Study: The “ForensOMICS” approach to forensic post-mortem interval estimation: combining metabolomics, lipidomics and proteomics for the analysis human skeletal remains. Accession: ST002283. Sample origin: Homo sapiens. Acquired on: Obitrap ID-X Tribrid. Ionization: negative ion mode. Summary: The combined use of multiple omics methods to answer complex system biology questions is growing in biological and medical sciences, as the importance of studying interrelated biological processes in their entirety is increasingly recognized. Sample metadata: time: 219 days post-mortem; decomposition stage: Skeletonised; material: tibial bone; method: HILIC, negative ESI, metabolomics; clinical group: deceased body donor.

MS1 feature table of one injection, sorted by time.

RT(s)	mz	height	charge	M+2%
628	668.610	6.7e4	1	-
628	728.553	5.9e4	1	105
629	913.604	9.7e4	-	-
629	859.721	6.3e4	-	-
629	811.756	3.3e4	-	-
629	708.613	3.2e4	-	-
629	551.505	6.9e4	-	-
631	1161.819	6.7e4	1	-
631	800.690	4.7e4	-	-
631	860.724	3.5e4	-	-
631	648.634	3.0e4	-	-
631	672.604	9.7e4	1	33
631	823.540	6.8e4	-	-
632	884.742	8.3e4	1	31
632	801.694	3.1e4	-	-
633	810.716	5.8e4	1	-
633	583.471	4.6e4	1	-
634	707.595	3.8e4	-	-
634	596.535	3.6e4	-	-
634	946.611	2.7e4	-	-
634	622.550	2.7e4	-	-
635	722.664	7.1e4	1	-
635	674.651	2.8e4	-	-
635	595.531	8.8e4	-	-
636	822.716	4.7e4	1	-
636	824.542	4.7e4	-	-
636	766.690	4.3e4	-	-
636	812.686	3.9e4	-	-
636	673.648	5.5e4	-	-
636	859.663	4.9e4	1	-
637	849.632	3.4e4	-	-
637	767.693	3.4e4	-	-
637	683.596	3.1e4	-	-
638	840.726	9.6e4	1	-
638	830.698	8.1e4	1	43
638	914.603	5.5e4	1	-
638	902.574	4.7e4	-	-
638	974.662	4.1e4	1	-
638	747.598	3.1e4	-	-
638	825.542	3.0e4	-	-
638	764.637	5.1e4	1	-
638	647.632	4.9e4	1	-
639	713.639	1.1e5	1	-
639	972.659	8.5e4	-	-
639	810.625	5.3e4	1	-
639	883.597	5.3e4	-	-
639	757.664	5.2e4	1	-
639	962.631	4.4e4	-	-
639	1002.821	3.8e4	1	-
639	794.617	3.1e4	-	-
639	866.742	1.2e5	1	-
639	934.734	7.9e4	-	-
639	732.645	6.6e4	1	-
639	515.895	3.4e4	-	-
639	1023.635	2.9e4	-	-
640	856.713	8.1e4	1	45
640	898.758	7.7e4	1	-
640	808.663	2.9e4	-	-
640	731.649	8.3e4	-	-
640	1002.651	2.7e4	-	-
641	770.685	7.0e4	1	-
641	935.735	6.7e4	1	-
642	845.700	8.4e4	1	-
642	824.732	8.3e4	1	-
642	738.659	6.9e4	1	-
642	797.505	6.4e4	-	-
642	728.630	5.8e4	1	-
642	760.656	5.6e4	1	-
642	814.703	5.1e4	-	-
643	717.566	3.3e4	-	-
643	725.639	6.1e4	1	-
643	756.650	4.3e4	-	-
643	1175.834	3.3e4	1	-
645	782.571	3.8e4	-	-
645	947.649	3.0e4	-	-
645	722.405	2.8e4	-	-
646	912.602	1.4e5	-	-
646	919.597	1.1e5	1	-
647	877.551	9.3e4	-	-
647	810.716	6.2e4	1	-
647	777.589	4.6e4	-	-
647	815.707	3.2e4	-	-
647	963.633	3.1e4	-	-
648	800.687	4.3e4	1	-
648	766.576	1.3e5	-	-
648	846.633	3.4e4	-	-
648	934.575	2.9e4	-	-
649	836.731	1.5e5	1	16
649	799.502	3.2e4	-	-
650	826.702	1.0e5	-	-
650	710.627	6.1e4	-	-
651	849.670	4.8e4	1	-
651	736.680	4.0e4	1	-
652	827.694	1.0e5	1	29
652	819.741	3.9e4	-	-
652	813.510	2.7e4	-	-
653	1016.836	5.3e4	1	-
653	721.611	3.5e4	-	-
653	845.756	3.3e4	-	-
653	866.589	1.2e5	-	-
653	700.635	4.3e4	-	-
653	952.727	3.6e4	-	-
653	730.642	3.1e4	-	-
653	925.702	3.1e4	1	-
653	618.351	3.1e4	-	-
654	754.689	4.9e4	1	-
654	755.651	3.1e4	-	-
654	710.664	7.3e4	1	-
654	744.661	4.1e4	-	-
654	701.640	3.5e4	1	-
654	729.635	3.2e4	-	-
655	784.700	9.6e4	1	23
655	713.679	8.5e4	1	-
655	951.724	3.9e4	-	-
655	780.823	3.0e4	-	-
656	774.672	7.7e4	1	29
656	684.573	4.2e4	1	-
656	680.654	3.5e4	-	-
656	838.746	4.5e4	-	-
657	801.659	1.4e5	1	15
657	884.600	3.3e4	-	-
657	854.741	2.9e4	1	-
658	635.632	5.8e4	1	-
658	739.655	4.3e4	1	-
659	712.635	1.1e5	1	32
659	845.634	6.6e4	-	-
659	834.564	2.8e4	-	-
660	731.596	8.3e4	1	-
660	1003.653	2.8e4	-	-
661	824.732	1.2e5	1	22
661	814.703	8.6e4	1	43
661	833.563	7.6e4	-	-
661	757.544	5.3e4	-	-
661	533.528	5.2e4	-	-
661	839.750	3.2e4	-	-
663	993.634	3.0e4	1	-
663	841.721	3.0e4	-	-
663	579.536	4.8e4	1	-
663	850.746	4.8e4	1	-
663	840.718	3.4e4	-	-
665	798.507	4.9e4	-	-
665	750.695	4.0e4	-	-
665	611.502	3.9e4	-	-
665	591.533	3.9e4	-	-
665	377.242	2.9e4	-	-
665	815.674	8.2e4	1	-
665	784.693	3.6e4	1	48
666	794.722	4.3e4	-	-
666	727.694	2.7e4	-	-
667	701.679	5.4e4	1	-
667	507.513	3.3e4	-	-
667	633.591	5.3e4	-	-
668	768.705	1.0e5	1	-
668	724.680	8.0e4	1	-
668	714.651	5.1e4	1	32
669	758.676	6.7e4	1	40
669	798.714	2.9e4	1	-
672	957.646	4.4e4	-	-
674	792.608	7.9e4	-	-
675	822.610	1.4e5	-	-
675	818.678	3.0e4	1	-
676	917.673	2.9e4	-	-
676	828.708	5.1e4	1	-
678	955.648	1.5e5	-	-
678	855.558	6.4e4	-	-
678	867.588	5.1e4	-	-
678	933.573	3.5e4	-	-
678	759.613	4.7e4	-	-
680	897.861	2.8e4	-	-
681	875.610	1.2e5	-	-
681	377.242	2.8e4	-	-
681	846.707	1.1e5	1	16
681	742.714	6.7e4	-	-
681	921.598	5.1e4	-	-
681	923.874	3.3e4	-	-
682	783.682	3.7e4	1	-
683	865.586	1.6e5	-	-
683	956.647	1.1e5	-	-
683	799.592	8.2e4	-	-
683	782.721	5.2e4	-	-
683	812.731	4.8e4	1	-
683	783.725	4.3e4	-	-
683	772.692	4.0e4	-	-
683	791.634	3.8e4	-	-
683	607.324	3.6e4	-	-
683	897.580	2.8e4	-	-
684	741.710	1.3e5	-	-
684	824.618	4.8e4	-	-
684	760.615	3.8e4	-	-
684	743.719	2.7e4	-	-
684	689.679	1.1e5	1	-
685	796.737	4.7e4	-	-
685	862.680	2.8e4	-	-
685	786.707	4.2e4	1	-
686	377.299	3.2e4	-	-
686	856.560	4.6e4	-	-
686	767.726	4.1e4	-	-
686	1023.631	3.0e4	-	-
686	740.667	2.8e4	1	-
687	750.695	3.9e4	-	-
